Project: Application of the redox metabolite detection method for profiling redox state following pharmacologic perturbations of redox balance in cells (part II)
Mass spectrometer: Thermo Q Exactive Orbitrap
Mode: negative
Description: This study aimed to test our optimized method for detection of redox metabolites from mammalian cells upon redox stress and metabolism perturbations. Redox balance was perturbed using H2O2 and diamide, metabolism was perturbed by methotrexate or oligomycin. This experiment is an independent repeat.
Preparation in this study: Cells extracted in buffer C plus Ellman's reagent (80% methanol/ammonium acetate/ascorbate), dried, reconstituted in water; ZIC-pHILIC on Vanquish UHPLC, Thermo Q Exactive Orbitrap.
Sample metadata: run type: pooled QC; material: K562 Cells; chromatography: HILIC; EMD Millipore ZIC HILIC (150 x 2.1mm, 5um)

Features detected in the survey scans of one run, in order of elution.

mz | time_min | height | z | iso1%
101.981 | 0.80 | 3.7e4 | - | -
103.040 | 0.80 | 3.0e4 | - | -
74.025 | 0.80 | 2.7e4 | - | -
93.019 | 0.80 | 2.5e4 | - | -
116.072 | 0.83 | 2.4e4 | - | -
125.024 | 0.83 | 2.4e4 | - | -
356.997 | 0.85 | 2.4e4 | - | -
151.077 | 0.85 | 2.4e4 | - | -
395.152 | 0.85 | 2.4e4 | - | -
93.001 | 0.85 | 2.1e4 | - | -
176.028 | 0.88 | 2.5e4 | - | -
130.096 | 0.88 | 2.4e4 | - | -
177.129 | 0.88 | 2.3e4 | - | -
456.835 | 0.88 | 2.3e4 | - | -
300.841 | 0.90 | 3.6e4 | - | -
239.129 | 0.90 | 2.6e4 | - | -
182.989 | 0.90 | 2.3e4 | - | -
180.989 | 0.90 | 2.2e4 | - | -
395.969 | 0.93 | 2.9e4 | - | -
105.989 | 0.93 | 2.7e4 | - | -
192.912 | 0.95 | 4.5e4 | - | -
251.032 | 0.95 | 3.0e4 | - | -
96.009 | 0.95 | 2.8e4 | - | -
112.040 | 0.95 | 2.4e4 | - | -
111.045 | 0.95 | 2.4e4 | - | -
158.082 | 0.95 | 2.3e4 | - | -
116.035 | 0.95 | 2.2e4 | - | -
290.945 | 0.98 | 4.2e4 | - | -
173.118 | 0.98 | 3.1e4 | - | -
198.990 | 0.98 | 2.7e4 | - | -
123.056 | 0.98 | 2.4e4 | - | -
133.945 | 1.00 | 1.0e5 | - | -
216.854 | 1.00 | 9.8e4 | - | -
316.890 | 1.00 | 9.7e4 | - | -
284.868 | 1.00 | 9.2e4 | - | -
161.914 | 1.00 | 6.6e4 | - | -
118.933 | 1.00 | 4.2e4 | - | -
179.903 | 1.00 | 3.6e4 | - | -
194.877 | 1.00 | 3.6e4 | - | -
116.924 | 1.00 | 3.6e4 | - | -
